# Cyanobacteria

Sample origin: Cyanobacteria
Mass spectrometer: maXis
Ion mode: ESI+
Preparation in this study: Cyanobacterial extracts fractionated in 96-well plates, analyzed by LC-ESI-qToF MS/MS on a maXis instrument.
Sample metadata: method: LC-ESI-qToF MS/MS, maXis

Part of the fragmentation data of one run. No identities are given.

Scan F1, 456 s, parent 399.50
|m/z|Relative intensity|
|---:|---:|
|132.99|6|
|162.01|8|
|187.06|11|
|214.06|7|
|283.26|12|
|286.31|6|
|287.31|5|
|315.86|6|
|340.35|7|
|344.18|9|
|346.35|7|
|347.04|7|
|351.84|6|
|357.23|7|
|360.27|9|
|363.19|8|
|377.10|7|
|382.85|10|
|397.09|8|
|397.24|6|
|397.27|5|
|399.21|15|
|399.26|9|
|399.31|100|

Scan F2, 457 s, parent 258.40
|m/z|Relative intensity|
|---:|---:|
|109.10|5|
|118.97|7|
|123.12|7|
|127.96|6|
|132.09|4|
|137.09|5|
|140.14|5|
|140.92|5|
|141.81|5|
|145.44|4|
|149.04|5|
|149.10|7|
|160.11|6|
|179.86|4|
|179.96|6|
|188.99|4|
|197.13|5|
|197.97|5|
|203.10|8|
|217.86|5|
|221.23|7|
|224.59|7|
|230.85|5|
|240.12|5|
|240.27|6|
|243.17|5|
|256.26|5|
|258.22|6|
|258.28|100|

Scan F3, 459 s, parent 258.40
|m/z|Relative intensity|
|---:|---:|
|47.39|7|
|91.07|8|
|113.06|6|
|122.11|6|
|133.96|7|
|136.92|8|
|141.92|7|
|144.00|6|
|145.11|7|
|159.47|11|
|170.01|7|
|179.99|6|
|181.09|8|
|184.97|9|
|188.03|8|
|188.97|5|
|190.98|6|
|192.89|7|
|192.94|7|
|195.14|8|
|196.14|7|
|197.12|6|
|199.14|9|
|201.16|9|
|208.14|7|
|216.09|6|
|217.53|8|
|220.10|8|
|238.59|6|
|241.19|5|
|243.20|7|
|256.26|9|
|256.33|5|
|258.28|100|
|258.51|6|

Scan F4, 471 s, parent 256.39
|m/z|Relative intensity|
|---:|---:|
|78.13|3|
|97.40|3|
|114.08|2|
|116.11|3|
|137.09|2|
|139.32|2|
|145.10|2|
|163.15|3|
|174.16|3|
|175.14|2|
|178.99|2|
|182.11|3|
|183.07|2|
|186.18|2|
|194.97|2|
|198.15|3|
|200.13|3|
|213.88|3|
|231.04|3|
|256.11|2|
|256.17|3|
|256.26|100|

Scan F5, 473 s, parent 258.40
|m/z|Relative intensity|
|---:|---:|
|87.89|6|
|90.51|6|
|115.07|6|
|131.08|4|
|149.07|4|
|159.06|6|
|162.13|4|
|164.98|7|
|169.02|5|
|171.46|7|
|186.36|5|
|186.92|5|
|205.45|6|
|215.04|4|
|227.65|5|
|232.93|7|
|233.06|5|
|240.09|6|
|241.19|5|
|256.14|4|
|256.26|47|
|256.30|6|
|258.28|100|

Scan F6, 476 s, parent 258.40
|m/z|Relative intensity|
|---:|---:|
|66.62|6|
|94.38|5|
|96.66|6|
|109.06|4|
|113.13|5|
|121.97|4|
|130.69|6|
|132.90|6|
|139.84|7|
|143.98|5|
|158.96|5|
|164.98|5|
|175.15|5|
|179.96|6|
|188.99|5|
|193.09|5|
|211.14|5|
|215.98|5|
|223.31|5|
|236.23|4|
|240.26|5|
|243.90|5|
|256.26|24|
|256.29|10|
|258.12|6|
|258.28|100|

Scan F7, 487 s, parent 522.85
|m/z|Relative intensity|
|---:|---:|
|135.05|7|
|158.96|8|
|188.10|9|
|203.10|7|
|226.95|8|
|244.95|6|
|277.17|7|
|283.26|10|
|311.26|10|
|311.29|8|
|313.18|9|
|320.91|7|
|321.87|7|
|323.10|6|
|341.50|7|
|413.27|7|
|432.26|7|
|444.27|7|
|445.39|6|
|456.86|7|
|472.90|7|
|481.17|6|
|489.32|6|
|503.29|8|
|519.31|6|
|520.37|6|
|522.59|100|

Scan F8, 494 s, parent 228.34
|m/z|Relative intensity|
|---:|---:|
|46.66|5|
|51.18|5|
|99.18|5|
|105.03|4|
|114.95|5|
|134.90|4|
|135.05|5|
|135.94|6|
|145.93|22|
|145.95|4|
|150.07|4|
|150.26|6|
|153.09|5|
|153.62|5|
|158.96|5|
|163.94|5|
|173.96|5|
|175.11|6|
|176.59|6|
|184.98|9|
|186.18|6|
|186.95|5|
|201.12|5|
|202.04|7|
|210.21|4|
|219.93|7|
|228.23|100|
|228.27|6|

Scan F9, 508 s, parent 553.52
|m/z|Relative intensity|
|---:|---:|
|123.11|6|
|159.10|7|
|216.92|10|
|226.95|10|
|256.26|7|
|261.13|6|
|266.78|5|
|278.89|4|
|288.91|8|
|324.88|7|
|327.19|5|
|342.84|6|
|347.91|7|
|353.21|6|
|362.27|8|
|362.91|6|
|398.89|6|
|418.89|4|
|422.21|7|
|424.28|7|
|432.86|7|
|439.13|6|
|466.90|7|
|486.89|5|
|505.24|7|
|513.01|6|
|544.82|7|
|547.16|6|
|548.54|7|
|551.35|13|
|553.26|100|

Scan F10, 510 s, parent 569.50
|m/z|Relative intensity|
|---:|---:|
|128.95|6|
|158.97|7|
|159.96|5|
|177.11|5|
|216.92|6|
|226.94|21|
|228.96|7|
|262.92|6|
|300.99|8|
|306.89|6|
|362.93|11|
|372.89|6|
|407.24|7|
|427.22|9|
|458.83|6|
|491.75|6|
|527.98|7|
|528.14|6|
|554.69|7|
|569.23|100|
|569.32|16|
|569.40|4|

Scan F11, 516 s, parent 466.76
|m/z|Relative intensity|
|---:|---:|
|135.05|3|
|152.94|3|
|184.51|3|
|203.90|2|
|214.25|2|
|242.28|2|
|242.30|3|
|248.99|3|
|263.50|3|
|288.91|2|
|307.59|3|
|348.35|3|
|357.92|2|
|363.21|3|
|405.46|2|
|414.16|3|
|433.21|3|
|439.07|3|
|454.77|2|
|463.45|4|
|465.21|2|
|466.53|100|
|466.63|3|

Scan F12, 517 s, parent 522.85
|m/z|Relative intensity|
|---:|---:|
|235.12|3|
|236.12|3|
|250.12|3|
|257.16|3|
|263.05|3|
|270.31|4|
|275.16|2|
|282.28|3|
|288.92|2|
|293.17|4|
|303.20|3|
|320.85|3|
|332.94|3|
|365.29|4|
|374.86|3|
|386.92|3|
|389.84|3|
|404.91|3|
|405.01|2|
|436.48|3|
|445.04|3|
|452.83|3|
|465.19|2|
|498.00|3|
|517.37|3|
|519.50|3|
|522.50|3|
|522.60|100|
